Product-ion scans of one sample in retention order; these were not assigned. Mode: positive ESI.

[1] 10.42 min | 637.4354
117.0878 (90) / 175.1300 (49) / 351.2238 (49) / 389.2465 (52) / 395.2446 (42) / 409.2648 (43) / 419.2521 (73) / 447.2777 (61) / 477.2958 (68) / 482.3116 (48) / 505.3156 (59) / 535.3372 (46) / 563.3622 (85) / 593.3751 (50) / 621.4049 (100) / 634.9012 (42) / 635.1545 (64) / 635.4042 (68)

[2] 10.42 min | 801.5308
117.0890 (4) / 124.0788 (1) / 157.1202 (2) / 175.1293 (2) / 233.1708 (1) / 337.2715 (3) / 447.2862 (1) / 499.3207 (1) / 521.2966 (16) / 522.3014 (5) / 523.3008 (1) / 797.5129 (4) / 798.0168 (16) / 798.5232 (10) / 799.0150 (5) / 799.5316 (5) / 800.0250 (2) / 801.5323 (100)

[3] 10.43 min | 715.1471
89.0605 (41) / 99.0779 (58) / 115.0742 (44) / 117.0882 (100) / 124.0774 (39) / 133.0835 (43) / 146.0928 (32) / 157.1201 (41) / 175.1300 (51) / 186.1199 (30) / 233.1723 (61) / 389.2451 (33) / 409.2632 (35) / 505.3176 (42) / 563.3671 (49) / 621.4092 (59) / 679.4470 (58) / 711.4384 (37)

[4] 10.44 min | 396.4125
88.0750 (3) / 172.1653 (11) / 173.1650 (2) / 228.2259 (2) / 284.2922 (2) / 377.3416 (2) / 379.3045 (14) / 380.3050 (2) / 396.4116 (100)

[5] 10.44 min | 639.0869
117.0891 (4) / 371.2359 (3) / 389.2426 (4) / 409.2550 (3) / 409.7567 (3) / 419.2587 (4) / 447.2838 (4) / 477.2955 (3) / 482.3011 (4) / 505.3178 (4) / 535.3359 (4) / 563.3668 (5) / 593.3724 (3) / 621.4036 (4) / 635.6475 (3) / 636.4182 (4) / 636.9272 (3) / 639.0861 (100)

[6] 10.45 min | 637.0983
81.0305 (36) / 117.0890 (71) / 175.1310 (55) / 389.2430 (74) / 395.2462 (41) / 409.7583 (43) / 419.2568 (46) / 424.2646 (43) / 438.2765 (46) / 447.2827 (65) / 505.3262 (49) / 535.3268 (51) / 563.3642 (40) / 593.3707 (31) / 621.4041 (41) / 634.9049 (72) / 635.1502 (100) / 635.4032 (60)

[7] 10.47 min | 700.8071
99.0776 (13) / 117.0882 (21) / 119.0823 (28) / 175.1305 (13) / 177.1093 (16) / 233.1694 (13) / 380.2373 (15) / 432.2628 (13) / 435.2442 (14) / 438.2784 (13) / 447.2816 (13) / 505.3226 (16) / 563.3646 (15) / 621.4017 (13) / 679.4477 (14) / 682.9352 (12) / 698.4730 (100) / 698.9756 (84)

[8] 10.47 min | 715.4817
115.0714 (50) / 117.0882 (100) / 133.0815 (71) / 157.1031 (51) / 175.1297 (90) / 389.2436 (57) / 409.2603 (52) / 447.2841 (59) / 467.3027 (53) / 483.2912 (52) / 505.3230 (66) / 563.3602 (65) / 621.4014 (85) / 679.4462 (84) / 711.4324 (50) / 711.9536 (86) / 712.2045 (66) / 712.4570 (61)

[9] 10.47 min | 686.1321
117.0871 (20) / 175.1282 (18) / 409.2574 (17) / 410.2445 (14) / 446.2737 (12) / 477.2970 (12) / 505.3220 (17) / 563.3637 (20) / 621.4077 (14) / 623.3819 (15) / 671.4248 (16) / 671.6729 (24) / 679.4521 (20) / 682.4315 (31) / 682.6823 (96) / 682.9350 (100) / 683.1822 (55) / 683.4454 (29)

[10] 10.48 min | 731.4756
117.0886 (7) / 133.0822 (7) / 166.0865 (6) / 175.1305 (6) / 307.2572 (16) / 308.2583 (6) / 380.2404 (5) / 389.2357 (6) / 447.2787 (10) / 505.3154 (7) / 563.3590 (8) / 621.3969 (8) / 679.4444 (9) / 727.9888 (7) / 728.4872 (18) / 728.9840 (16) / 729.4791 (10) / 731.4756 (100)

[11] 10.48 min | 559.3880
89.0573 (2) / 197.2224 (2) / 301.2743 (2) / 447.2842 (2) / 505.3109 (2) / 559.3891 (100)

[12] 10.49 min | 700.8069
89.0575 (18) / 99.0788 (22) / 117.0886 (43) / 133.0827 (30) / 175.1284 (38) / 377.2042 (18) / 389.2401 (23) / 409.2622 (26) / 438.2789 (23) / 447.2796 (29) / 467.2954 (21) / 490.3030 (23) / 505.3222 (29) / 563.3638 (26) / 621.4052 (26) / 679.4422 (38) / 698.4701 (100) / 698.9745 (69)

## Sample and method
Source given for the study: food metagenome
MS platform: maXis
Preparation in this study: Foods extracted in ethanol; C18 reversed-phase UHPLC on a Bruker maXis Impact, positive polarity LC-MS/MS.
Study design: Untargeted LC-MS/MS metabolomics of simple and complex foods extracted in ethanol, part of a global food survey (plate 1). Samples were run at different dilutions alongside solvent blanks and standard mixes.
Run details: dose: 1x dilution; method: C18 RP-UHPLC, positive mode, maXis Impact; material: food; extract: ethanol
Title: FOOD Project - Plate 1
Keywords: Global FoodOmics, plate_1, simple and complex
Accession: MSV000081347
